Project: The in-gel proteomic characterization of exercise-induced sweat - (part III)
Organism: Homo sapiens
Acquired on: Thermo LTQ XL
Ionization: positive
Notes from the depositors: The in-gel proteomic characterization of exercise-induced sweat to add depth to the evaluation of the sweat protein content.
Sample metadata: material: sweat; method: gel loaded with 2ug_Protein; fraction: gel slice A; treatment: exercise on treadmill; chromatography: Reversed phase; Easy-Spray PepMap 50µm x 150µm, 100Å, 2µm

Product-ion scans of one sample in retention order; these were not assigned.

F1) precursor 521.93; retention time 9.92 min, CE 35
- 281.21 <180>
- 282.32 <66>
- 283.12 <95>
- 295.02 <58>
- 296.01 <31>
- 298.61 <36>
- 374.13 <33>
- 406.97 <99>
- 407.98 <150>
- 427.00 <380>
- 427.94 <234>
- 446.07 <39>
- 490.95 <48>
- 502.97 <252>
- 503.91 <999>
- 504.93 <384>
- 521.93 <31>

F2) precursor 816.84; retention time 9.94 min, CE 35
- 628.85 <63>
- 646.97 <42>
- 680.25 <30>
- 701.83 <55>
- 702.93 <166>
- 721.52 <57>
- 722.82 <999>
- 740.07 <39>
- 740.70 <318>
- 798.47 <37>
- 799.15 <94>

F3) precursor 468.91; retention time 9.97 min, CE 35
- 355.09 <157>
- 374.31 <63>
- 375.13 <196>
- 392.68 <37>
- 426.34 <42>
- 426.97 <154>
- 450.09 <153>
- 450.88 <999>
- 451.76 <49>
- 468.61 <197>

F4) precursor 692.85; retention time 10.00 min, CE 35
- 250.01 <72>
- 301.51 <53>
- 469.28 <32>
- 557.16 <104>
- 561.80 <169>
- 562.77 <38>
- 578.93 <84>
- 579.81 <331>
- 597.29 <31>
- 598.05 <40>
- 599.87 <379>
- 617.28 <255>
- 637.04 <51>
- 652.88 <99>
- 658.78 <42>
- 662.70 <64>
- 675.06 <352>
- 675.70 <999>
- 676.31 <256>
- 676.92 <190>
- 692.93 <98>

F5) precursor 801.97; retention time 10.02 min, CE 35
- 445.67 <68>
- 539.16 <57>
- 563.08 <86>
- 619.54 <92>
- 622.78 <73>
- 625.11 <57>
- 686.84 <438>
- 687.91 <999>
- 695.05 <90>
- 695.66 <90>
- 704.69 <161>
- 705.86 <252>
- 707.11 <389>
- 707.91 <732>
- 723.85 <70>
- 725.76 <194>
- 743.73 <62>
- 757.98 <108>
- 760.46 <194>
- 782.84 <314>
- 783.60 <550>
- 784.60 <603>

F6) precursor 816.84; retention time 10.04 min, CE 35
- 525.14 <42>
- 628.83 <101>
- 646.52 <68>
- 681.04 <41>
- 701.98 <86>
- 702.95 <76>
- 720.76 <51>
- 722.78 <999>
- 739.79 <52>
- 740.66 <317>
- 798.83 <76>

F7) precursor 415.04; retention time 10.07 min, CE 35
- 326.95 <999>
- 344.89 <84>
- 396.87 <94>
- 399.00 <32>

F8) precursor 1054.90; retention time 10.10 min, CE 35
- 464.03 <195>
- 629.19 <127>
- 772.87 <41>
- 826.12 <355>
- 855.86 <155>
- 867.25 <165>
- 886.14 <41>
- 888.96 <67>
- 906.87 <168>
- 918.67 <201>
- 939.81 <229>
- 940.76 <67>
- 960.70 <999>
- 978.70 <223>
- 996.95 <95>
- 1038.20 <136>

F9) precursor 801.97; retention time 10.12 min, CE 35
- 393.89 <40>
- 477.09 <58>
- 501.16 <98>
- 538.98 <126>
- 591.75 <40>
- 601.02 <89>
- 604.92 <55>
- 619.90 <44>
- 647.96 <42>
- 652.41 <181>
- 668.13 <77>
- 670.49 <47>
- 686.85 <499>
- 687.98 <818>
- 707.26 <290>
- 707.93 <300>
- 721.92 <70>
- 741.91 <51>
- 757.06 <93>
- 758.66 <53>
- 783.84 <999>
- 784.72 <184>

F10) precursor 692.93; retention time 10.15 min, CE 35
- 340.71 <31>
- 504.59 <47>
- 525.31 <44>
- 537.99 <52>
- 552.84 <33>
- 557.99 <88>
- 561.46 <142>
- 577.71 <65>
- 578.75 <151>
- 579.79 <175>
- 598.02 <105>
- 598.94 <108>
- 599.78 <512>
- 617.07 <125>
- 617.91 <74>
- 650.02 <50>
- 657.13 <36>
- 663.23 <32>
- 675.24 <999>
- 675.98 <572>
- 676.97 <269>
- 693.26 <53>

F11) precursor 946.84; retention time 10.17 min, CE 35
- 612.72 <119>
- 716.93 <221>
- 747.20 <60>
- 776.78 <33>
- 810.17 <131>
- 810.92 <999>
- 828.17 <171>
- 828.82 <88>
- 831.79 <147>
- 832.96 <150>
- 846.89 <51>
- 852.76 <843>
- 870.41 <233>
- 925.99 <109>
- 927.55 <79>
- 928.75 <89>

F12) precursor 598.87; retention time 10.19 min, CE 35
- 461.88 <58>
- 466.90 <87>
- 483.92 <478>
- 484.97 <175>
- 502.43 <76>
- 504.19 <105>
- 504.97 <470>
- 522.82 <44>
- 540.83 <32>
- 554.90 <48>
- 556.94 <35>
- 569.09 <40>
- 580.76 <999>
- 581.71 <158>

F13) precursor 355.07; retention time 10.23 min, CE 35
- 267.02 <999>
- 284.81 <131>
- 339.08 <43>

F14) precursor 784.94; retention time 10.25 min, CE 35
- 564.91 <168>
- 598.65 <159>
- 648.02 <297>
- 648.73 <353>
- 653.92 <247>
- 670.69 <999>
- 671.42 <459>
- 687.33 <170>
- 687.94 <159>
- 690.12 <215>
- 690.79 <446>
- 691.94 <318>
- 696.44 <166>
- 708.28 <356>
- 709.11 <291>
- 725.69 <179>
- 732.09 <161>
- 743.79 <189>
- 766.02 <550>
- 766.89 <530>
- 768.06 <544>
- 784.94 <315>

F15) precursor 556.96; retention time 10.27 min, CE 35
- 442.61 <55>
- 461.70 <45>
- 462.92 <73>
- 538.82 <141>
- 539.85 <999>

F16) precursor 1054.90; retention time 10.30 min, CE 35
- 760.80 <89>
- 785.32 <92>
- 805.16 <140>
- 812.71 <343>
- 818.04 <56>
- 846.86 <100>
- 867.07 <176>
- 918.38 <198>
- 923.83 <107>
- 939.70 <177>
- 940.83 <540>
- 960.89 <999>
- 1018.15 <175>

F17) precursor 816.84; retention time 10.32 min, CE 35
- 628.81 <113>
- 646.55 <53>
- 680.89 <39>
- 702.73 <112>
- 722.14 <109>
- 722.97 <999>
- 740.08 <168>
- 740.70 <220>
- 798.73 <107>
- 799.77 <49>

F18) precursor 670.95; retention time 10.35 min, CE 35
- 328.12 <70>
- 410.70 <88>
- 482.09 <77>
- 483.21 <78>
- 534.88 <96>
- 539.02 <72>
- 539.91 <326>
- 556.31 <375>
- 557.04 <458>
- 557.86 <101>
- 575.97 <261>
- 577.07 <843>
- 586.30 <126>
- 594.89 <89>
- 609.14 <73>
- 612.32 <134>
- 626.37 <157>
- 637.52 <87>
- 652.00 <170>
- 652.88 <999>
- 653.57 <170>
- 670.75 <286>

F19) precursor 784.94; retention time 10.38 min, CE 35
- 420.64 <150>
- 575.03 <111>
- 604.32 <85>
- 606.85 <107>
- 641.27 <95>
- 648.04 <104>
- 653.87 <79>
- 666.94 <111>
- 670.13 <739>
- 671.04 <837>
- 678.94 <82>
- 688.66 <148>
- 689.75 <162>
- 690.73 <930>
- 708.56 <246>
- 713.31 <89>
- 743.64 <148>
- 762.54 <98>
- 765.58 <354>
- 766.73 <999>
- 767.62 <533>
- 781.81 <125>

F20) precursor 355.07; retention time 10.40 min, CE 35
- 266.98 <999>
- 284.87 <147>
- 339.09 <40>

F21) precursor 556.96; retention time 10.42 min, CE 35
- 443.03 <75>
- 462.01 <34>
- 462.99 <89>
- 537.92 <33>
- 539.06 <200>
- 539.79 <999>

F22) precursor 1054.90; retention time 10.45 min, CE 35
- 547.07 <68>
- 551.47 <88>
- 726.90 <94>
- 828.69 <114>
- 866.46 <433>
- 904.05 <171>
- 918.67 <345>
- 939.93 <436>
- 940.73 <590>
- 958.41 <243>
- 959.80 <47>
- 960.67 <999>
- 961.38 <62>
- 979.06 <560>

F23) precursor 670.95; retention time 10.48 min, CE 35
- 389.22 <84>
- 424.99 <56>
- 430.81 <96>
- 476.89 <95>
- 500.97 <57>
- 537.88 <89>
- 539.31 <261>
- 540.09 <215>
- 542.85 <67>
- 555.59 <268>
- 556.65 <942>
- 557.70 <198>
- 572.59 <66>
- 573.58 <85>
- 577.01 <999>
- 594.43 <324>
- 595.04 <61>
- 598.04 <107>
- 651.44 <102>
- 652.60 <701>
- 653.77 <402>
- 655.06 <53>

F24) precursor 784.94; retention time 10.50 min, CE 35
- 367.49 <55>
- 483.66 <47>
- 491.90 <63>
- 513.29 <64>
- 532.97 <45>
- 578.88 <65>
- 580.03 <73>
- 619.78 <62>
- 646.74 <272>
- 648.89 <94>
- 669.66 <129>
- 670.89 <856>
- 689.17 <80>
- 690.78 <999>
- 708.58 <85>
- 728.16 <60>
- 741.06 <38>
- 761.06 <64>
- 765.46 <204>
- 766.67 <805>
- 767.69 <217>
- 785.27 <173>

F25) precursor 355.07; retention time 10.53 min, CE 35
- 267.03 <999>
- 284.88 <150>
- 339.11 <40>

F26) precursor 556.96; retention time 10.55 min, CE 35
- 443.01 <41>
- 463.04 <61>
- 539.74 <999>

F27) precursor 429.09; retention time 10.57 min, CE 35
- 293.04 <76>
- 315.08 <35>
- 318.97 <45>
- 334.97 <206>
- 341.04 <999>
- 358.78 <76>
- 411.05 <35>

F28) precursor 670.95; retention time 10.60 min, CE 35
- 410.88 <87>
- 493.34 <57>
- 504.76 <86>
- 511.16 <96>
- 535.12 <88>
- 539.67 <557>
- 556.10 <546>
- 556.97 <779>
- 557.64 <95>
- 574.19 <150>
- 576.41 <289>
- 577.03 <999>
- 582.92 <151>
- 584.15 <96>
- 594.89 <421>
- 627.01 <72>
- 644.74 <98>
- 649.75 <72>
- 652.35 <948>
- 653.13 <400>
- 654.83 <127>
- 670.73 <337>

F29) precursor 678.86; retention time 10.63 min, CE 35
- 492.91 <72>
- 566.32 <34>
- 586.89 <999>
- 604.80 <88>
- 659.86 <37>
- 662.16 <32>
- 662.87 <69>

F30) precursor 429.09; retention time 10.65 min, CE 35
- 293.03 <77>
- 315.02 <39>
- 318.95 <60>
- 335.00 <254>
- 341.07 <999>
- 358.82 <64>
- 410.95 <37>

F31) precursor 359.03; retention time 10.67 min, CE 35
- 264.83 <46>
- 267.96 <104>
- 269.10 <223>
- 270.01 <368>
- 271.03 <95>
- 287.09 <62>
- 326.93 <116>
- 340.51 <152>
- 341.13 <999>
- 342.45 <91>
- 358.76 <52>

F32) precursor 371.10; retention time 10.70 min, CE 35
- 352.82 <91>
- 355.02 <999>

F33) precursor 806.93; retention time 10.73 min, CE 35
- 295.16 <46>
- 431.88 <128>
- 546.86 <47>
- 596.64 <70>
- 646.78 <43>
- 668.47 <117>
- 671.21 <90>
- 675.41 <173>
- 676.08 <75>
- 680.61 <42>
- 693.05 <527>
- 709.85 <85>
- 712.69 <775>
- 713.32 <334>
- 729.89 <59>
- 730.61 <120>
- 732.74 <57>
- 744.97 <40>
- 765.49 <100>
- 767.36 <68>
- 788.74 <999>
- 789.73 <180>

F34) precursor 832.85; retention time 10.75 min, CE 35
- 645.91 <34>
- 702.67 <32>
- 720.12 <128>
- 720.99 <136>
- 739.48 <38>
- 740.92 <197>
- 758.15 <45>
- 759.12 <33>
- 798.42 <75>
- 814.96 <70>
- 816.70 <999>
- 817.35 <44>
- 817.96 <186>

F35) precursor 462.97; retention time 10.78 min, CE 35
- 348.98 <43>
- 368.79 <122>
- 421.80 <53>
- 444.89 <407>
- 445.96 <999>
- 462.98 <107>

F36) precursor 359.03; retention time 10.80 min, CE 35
- 265.02 <87>
- 268.30 <99>
- 269.02 <220>
- 270.08 <283>
- 271.11 <135>
- 287.83 <68>
- 327.02 <105>
- 340.96 <999>
- 342.11 <63>
- 343.09 <34>

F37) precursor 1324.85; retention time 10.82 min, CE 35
- 1209.42 <702>
- 1301.78 <999>
- 1307.04 <763>

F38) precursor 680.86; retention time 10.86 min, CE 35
- 493.08 <77>
- 566.81 <31>
- 586.78 <999>
- 604.57 <51>
- 662.84 <119>

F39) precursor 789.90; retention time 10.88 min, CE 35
- 475.81 <162>
- 500.38 <100>
- 602.38 <99>
- 641.00 <79>
- 646.17 <180>
- 648.11 <83>
- 654.00 <145>
- 659.60 <113>
- 675.03 <633>
- 675.90 <999>
- 685.11 <151>
- 687.13 <173>
- 694.10 <152>
- 694.98 <245>
- 696.03 <871>
- 713.06 <174>
- 746.17 <87>
- 748.98 <141>
- 760.17 <80>
- 770.52 <274>
- 771.74 <803>
- 789.95 <259>

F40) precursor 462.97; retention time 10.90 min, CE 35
- 327.23 <34>
- 348.08 <32>
- 349.19 <54>
- 368.35 <37>
- 369.05 <147>
- 421.78 <31>
- 445.06 <343>
- 445.99 <999>
- 462.88 <58>

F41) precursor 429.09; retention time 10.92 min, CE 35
- 293.12 <53>
- 318.93 <41>
- 334.93 <238>
- 340.98 <999>
- 358.72 <85>
- 410.84 <45>

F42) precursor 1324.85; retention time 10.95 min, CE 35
- 956.94 <582>
- 1007.07 <665>
- 1210.44 <573>
- 1230.85 <999>
- 1250.65 <277>
- 1251.46 <352>

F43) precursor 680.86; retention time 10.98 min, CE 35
- 492.88 <53>
- 567.02 <45>
- 586.82 <999>
- 604.80 <67>
- 660.05 <32>
- 662.91 <69>

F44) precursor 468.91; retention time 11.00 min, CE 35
- 354.18 <38>
- 355.18 <81>
- 374.01 <68>
- 375.06 <234>
- 426.80 <290>
- 450.89 <999>
- 451.93 <58>
- 468.75 <182>

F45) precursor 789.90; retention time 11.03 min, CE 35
- 425.15 <77>
- 483.56 <173>
- 560.65 <97>
- 561.89 <71>
- 567.04 <219>
- 585.45 <208>
- 624.05 <91>
- 641.94 <203>
- 657.94 <75>
- 674.80 <377>
- 676.09 <500>
- 682.79 <70>
- 694.01 <132>
- 694.96 <605>
- 695.72 <572>
- 713.76 <372>
- 718.31 <377>
- 748.74 <175>
- 770.99 <454>
- 771.74 <999>
- 772.60 <647>
- 789.93 <338>

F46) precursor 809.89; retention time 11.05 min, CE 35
- 603.90 <32>
- 681.01 <56>
- 696.58 <38>
- 697.33 <73>
- 698.06 <130>
- 716.83 <290>
- 717.87 <312>
- 734.68 <45>
- 775.07 <39>
- 792.16 <155>
- 792.78 <999>
- 793.80 <417>
- 794.71 <360>

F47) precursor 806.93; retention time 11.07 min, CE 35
- 561.60 <48>
- 599.37 <62>
- 618.84 <57>
- 638.40 <47>
- 639.50 <43>
- 671.06 <69>
- 674.97 <55>
- 675.94 <49>
- 692.88 <747>
- 694.99 <40>
- 711.41 <46>
- 712.89 <999>
- 730.71 <55>
- 731.50 <51>
- 734.65 <30>
- 757.95 <31>
- 787.75 <181>
- 788.97 <527>
- 789.83 <112>

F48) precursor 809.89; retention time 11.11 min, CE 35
- 623.00 <57>
- 696.94 <36>
- 716.92 <661>
- 733.70 <37>
- 734.45 <79>
- 774.78 <55>
- 792.06 <557>
- 792.87 <999>
- 793.77 <106>
- 809.63 <68>

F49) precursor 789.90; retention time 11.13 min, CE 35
- 447.62 <35>
- 527.04 <42>
- 530.81 <124>
- 599.93 <83>
- 605.77 <129>
- 613.96 <42>
- 624.10 <35>
- 657.97 <39>
- 675.07 <999>
- 676.03 <254>
- 694.66 <276>
- 695.58 <508>
- 696.19 <90>
- 712.64 <61>
- 716.11 <74>
- 733.01 <53>
- 741.23 <116>
- 747.23 <156>
- 771.28 <615>
- 771.94 <845>
- 773.02 <547>
- 790.07 <199>

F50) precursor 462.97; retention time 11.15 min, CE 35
- 349.13 <39>
- 368.91 <278>
- 422.01 <32>
- 444.08 <59>
- 445.35 <730>
- 446.06 <999>
- 463.11 <126>

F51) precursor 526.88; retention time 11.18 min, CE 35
- 413.14 <31>
- 432.30 <157>
- 433.02 <999>
- 508.89 <32>

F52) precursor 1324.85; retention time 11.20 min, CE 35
- 1051.97 <177>
- 1094.76 <424>
- 1230.75 <999>
- 1289.74 <189>

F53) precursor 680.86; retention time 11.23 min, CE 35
- 492.91 <92>
- 586.81 <999>
- 604.85 <44>
- 659.89 <63>
- 662.88 <54>

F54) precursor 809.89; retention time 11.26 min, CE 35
- 623.05 <54>
- 696.13 <34>
- 696.94 <60>
- 716.80 <798>
- 734.33 <103>
- 774.84 <47>
- 791.93 <559>
- 792.84 <999>
- 793.79 <66>
- 809.69 <102>

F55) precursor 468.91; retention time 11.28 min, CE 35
- 302.98 <32>
- 354.90 <136>
- 374.08 <98>
- 374.99 <311>
- 375.68 <45>
- 426.90 <263>
- 427.80 <75>
- 450.33 <166>
- 450.93 <999>
- 452.02 <46>
- 468.71 <275>

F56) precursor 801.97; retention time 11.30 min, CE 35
- 371.90 <46>
- 541.56 <179>
- 658.50 <45>
- 670.87 <72>
- 686.70 <150>
- 687.46 <249>
- 688.15 <775>
- 688.84 <62>
- 690.78 <263>
- 701.11 <53>
- 704.73 <249>
- 705.68 <271>
- 706.99 <535>
- 707.74 <999>
- 708.37 <193>
- 724.73 <122>
- 726.18 <167>
- 738.10 <109>
- 745.33 <70>
- 765.61 <199>
- 784.10 <525>
- 784.81 <510>

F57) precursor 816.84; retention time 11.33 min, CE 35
- 628.97 <96>
- 646.86 <78>
- 680.98 <76>
- 701.79 <40>
- 702.90 <107>
- 722.34 <349>
- 723.03 <999>
- 739.53 <55>
- 740.18 <193>
- 740.85 <263>
- 798.64 <131>

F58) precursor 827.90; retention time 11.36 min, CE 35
- 528.14 <59>
- 548.73 <32>
- 643.79 <65>
- 693.08 <33>
- 697.80 <400>
- 698.97 <89>
- 714.91 <768>
- 715.83 <579>
- 717.08 <123>
- 732.73 <164>
- 733.77 <377>
- 734.96 <201>
- 735.85 <373>
- 752.34 <39>
- 753.13 <35>
- 791.46 <97>
- 792.11 <275>
- 793.47 <95>
- 809.75 <138>
- 810.67 <243>
- 811.71 <999>
- 812.78 <317>

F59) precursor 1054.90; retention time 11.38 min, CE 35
- 503.23 <124>
- 710.84 <102>
- 718.56 <98>
- 721.76 <49>
- 781.68 <55>
- 812.43 <32>
- 826.05 <82>
- 828.34 <191>
- 847.01 <34>
- 859.26 <41>
- 867.05 <106>
- 919.01 <150>
- 921.67 <44>
- 938.99 <61>
- 940.89 <667>
- 958.60 <111>
- 960.71 <999>
- 961.39 <165>
- 978.73 <324>
- 1029.20 <99>
- 1036.83 <39>
- 1038.07 <35>

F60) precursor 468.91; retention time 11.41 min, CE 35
- 333.00 <33>
- 354.99 <104>
- 374.09 <104>
- 375.01 <407>
- 392.72 <40>
- 426.88 <247>
- 447.72 <38>
- 449.86 <101>
- 450.89 <999>
- 451.93 <64>
- 468.79 <278>

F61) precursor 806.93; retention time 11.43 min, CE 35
- 398.30 <259>
- 561.91 <115>
- 581.02 <105>
- 618.62 <240>
- 637.94 <76>
- 657.07 <136>
- 670.92 <235>
- 675.77 <125>
- 677.18 <151>
- 692.91 <673>
- 693.87 <95>
- 697.12 <263>
- 710.67 <146>
- 712.08 <470>
- 712.89 <999>
- 729.80 <186>
- 730.76 <64>
- 745.17 <133>
- 762.78 <141>
- 765.73 <92>
- 788.78 <982>
- 789.93 <297>

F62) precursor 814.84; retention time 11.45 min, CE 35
- 628.88 <81>
- 646.60 <39>
- 681.01 <56>
- 702.79 <79>
- 722.71 <999>
- 740.58 <353>
- 798.83 <92>

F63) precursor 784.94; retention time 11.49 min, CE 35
- 415.11 <56>
- 578.70 <32>
- 581.02 <34>
- 647.69 <60>
- 648.58 <77>
- 670.16 <329>
- 670.89 <276>
- 677.03 <35>
- 686.67 <34>
- 690.76 <999>
- 691.88 <49>
- 708.72 <118>
- 726.57 <47>
- 740.92 <71>
- 758.63 <59>
- 765.87 <102>
- 766.91 <579>
- 767.82 <64>
